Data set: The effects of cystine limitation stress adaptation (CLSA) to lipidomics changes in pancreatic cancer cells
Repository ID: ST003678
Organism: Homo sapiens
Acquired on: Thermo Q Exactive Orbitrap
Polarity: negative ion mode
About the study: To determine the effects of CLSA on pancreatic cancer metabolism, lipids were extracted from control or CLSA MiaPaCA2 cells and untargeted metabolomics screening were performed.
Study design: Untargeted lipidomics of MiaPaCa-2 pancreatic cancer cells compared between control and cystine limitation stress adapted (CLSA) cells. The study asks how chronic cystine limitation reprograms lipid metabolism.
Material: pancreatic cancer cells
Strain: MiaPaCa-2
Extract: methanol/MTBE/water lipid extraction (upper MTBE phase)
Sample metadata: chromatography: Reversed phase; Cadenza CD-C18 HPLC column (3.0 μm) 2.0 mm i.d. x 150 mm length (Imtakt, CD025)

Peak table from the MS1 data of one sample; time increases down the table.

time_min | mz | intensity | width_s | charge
6.68 | 393.1773 | 8.4e4 | 59 | -
6.68 | 341.0047 | 8.2e4 | 49 | -
6.68 | 407.1566 | 8.0e4 | 59 | -
6.68 | 341.1611 | 7.2e4 | 49 | -
6.68 | 535.2765 | 7.2e4 | 19 | -
6.68 | 365.1464 | 6.8e4 | 36 | -
6.68 | 443.1930 | 6.7e4 | 18 | -
6.68 | 241.9967 | 6.6e4 | 46 | -
6.68 | 495.2453 | 6.6e4 | 38 | -
6.68 | 413.1821 | 6.3e4 | 29 | -
6.68 | 385.1870 | 6.3e4 | 22 | -
6.68 | 341.1246 | 6.2e4 | 22 | -
6.68 | 455.0144 | 6.1e4 | 18 | -
6.68 | 211.0619 | 5.6e4 | 18 | -
6.72 | 387.2870 | 1.7e5 | 20 | -
6.72 | 357.1559 | 1.3e5 | 33 | -
6.72 | 463.1828 | 1.3e5 | 12 | -
6.72 | 313.1297 | 1.2e5 | 16 | -
6.72 | 305.1610 | 1.1e5 | 35 | -
6.72 | 437.2037 | 9.9e4 | 55 | -
6.72 | 939.1357 | 9.8e4 | 19 | -
6.72 | 556.3426 | 9.2e4 | 17 | -
6.72 | 223.0205 | 8.7e4 | 45 | -
6.72 | 435.2247 | 8.4e4 | 20 | -
6.72 | 343.1768 | 8.2e4 | 22 | -
6.72 | 581.1423 | 7.5e4 | 19 | -
6.72 | 545.2237 | 7.1e4 | 26 | -
6.72 | 351.0092 | 6.6e4 | 29 | -
6.72 | 160.9751 | 6.4e4 | 19 | -
6.72 | 200.1018 | 6.2e4 | 28 | -
6.72 | 405.2138 | 6.2e4 | 29 | -
6.72 | 242.1767 | 5.8e4 | 38 | -
6.72 | 269.1397 | 5.6e4 | 19 | -
6.75 | 421.2089 | 1.2e5 | 24 | -
6.75 | 466.1938 | 1.0e5 | 32 | -
6.75 | 315.1817 | 7.6e4 | 21 | -
6.75 | 487.0205 | 7.5e4 | 22 | -
6.75 | 420.1969 | 7.4e4 | 33 | -
6.75 | 383.0152 | 6.2e4 | 18 | -
6.75 | 555.2678 | 5.3e4 | 31 | -
6.79 | 503.2135 | 7.8e4 | 25 | -
6.79 | 496.2040 | 6.6e4 | 47 | -
6.79 | 517.1910 | 6.4e4 | 25 | -
6.79 | 336.0940 | 6.1e4 | 48 | -
6.79 | 269.1759 | 5.3e4 | 25 | -
6.79 | 468.1730 | 4.7e4 | 45 | -
6.84 | 473.2032 | 1.0e5 | 42 | -
6.84 | 507.2087 | 9.1e4 | 44 | -
6.84 | 424.1468 | 6.7e4 | 15 | -
6.84 | 401.1456 | 6.5e4 | 19 | -
6.84 | 322.1148 | 6.1e4 | 49 | -
6.84 | 575.2355 | 5.8e4 | 24 | -
6.88 | 156.9819 | 1.2e5 | 38 | -
6.88 | 145.9246 | 1.1e5 | 45 | -
6.88 | 191.9470 | 4.9e4 | 98 | -
6.88 | 247.0012 | 4.7e4 | 26 | -
6.91 | 450.1986 | 6.5e4 | 17 | -
6.91 | 453.1984 | 6.2e4 | 20 | -
6.91 | 424.1827 | 5.9e4 | 41 | -
6.91 | 158.0548 | 5.0e4 | 8 | -
6.91 | 165.0565 | 4.6e4 | 54 | -
6.94 | 492.2088 | 5.1e4 | 30 | -
6.94 | 277.1448 | 4.8e4 | 17 | -
6.98 | 398.1409 | 1.3e5 | 18 | -
6.98 | 473.1655 | 5.2e4 | 104 | -
7.00 | 253.2176 | 7.9e4 | 15 | -
7.00 | 438.1622 | 7.3e4 | 29 | -
7.05 | 299.2231 | 6.3e4 | 16 | -
7.05 | 415.1231 | 4.6e4 | 21 | -
7.07 | 303.2333 | 2.8e5 | 16 | 1
7.07 | 554.2480 | 4.8e4 | 12 | -
7.11 | 425.2914 | 8.7e4 | 14 | -
7.11 | 162.0206 | 5.8e4 | 18 | -
7.11 | 264.9919 | 5.7e4 | 36 | -
7.11 | 434.2636 | 5.0e4 | 18 | -
7.11 | 577.2880 | 4.7e4 | 50 | -
7.11 | 457.1707 | 4.6e4 | 44 | -
7.15 | 192.9295 | 1.6e5 | 162 | -
7.15 | 160.9364 | 5.3e4 | 7 | -
7.15 | 341.1243 | 4.9e4 | 22 | -
7.15 | 319.0027 | 4.7e4 | 36 | -
7.20 | 451.3072 | 3.4e5 | 19 | -
7.20 | 226.9666 | 8.5e4 | 77 | -
7.20 | 508.2040 | 8.0e4 | 54 | -
7.20 | 468.2970 | 7.4e4 | 11 | -
7.20 | 219.1032 | 5.7e4 | 22 | -
7.20 | 182.9892 | 5.2e4 | 11 | -
7.20 | 281.0257 | 4.6e4 | 22 | -
7.23 | 228.0284 | 6.5e4 | 39 | -
7.23 | 153.0566 | 6.4e4 | 26 | -
7.23 | 501.1967 | 5.4e4 | 62 | -
7.23 | 336.1303 | 4.7e4 | 20 | -
7.27 | 449.3124 | 6.1e4 | 9 | -
7.27 | 381.3380 | 5.3e4 | 15 | -
7.30 | 452.3109 | 9.8e4 | 19 | -
7.30 | 165.0201 | 6.4e4 | 16 | -
7.30 | 497.2243 | 6.0e4 | 29 | -
7.30 | 176.8441 | 5.7e4 | 74 | -
7.30 | 556.3424 | 5.6e4 | 11 | -
7.30 | 348.1301 | 4.9e4 | 51 | -
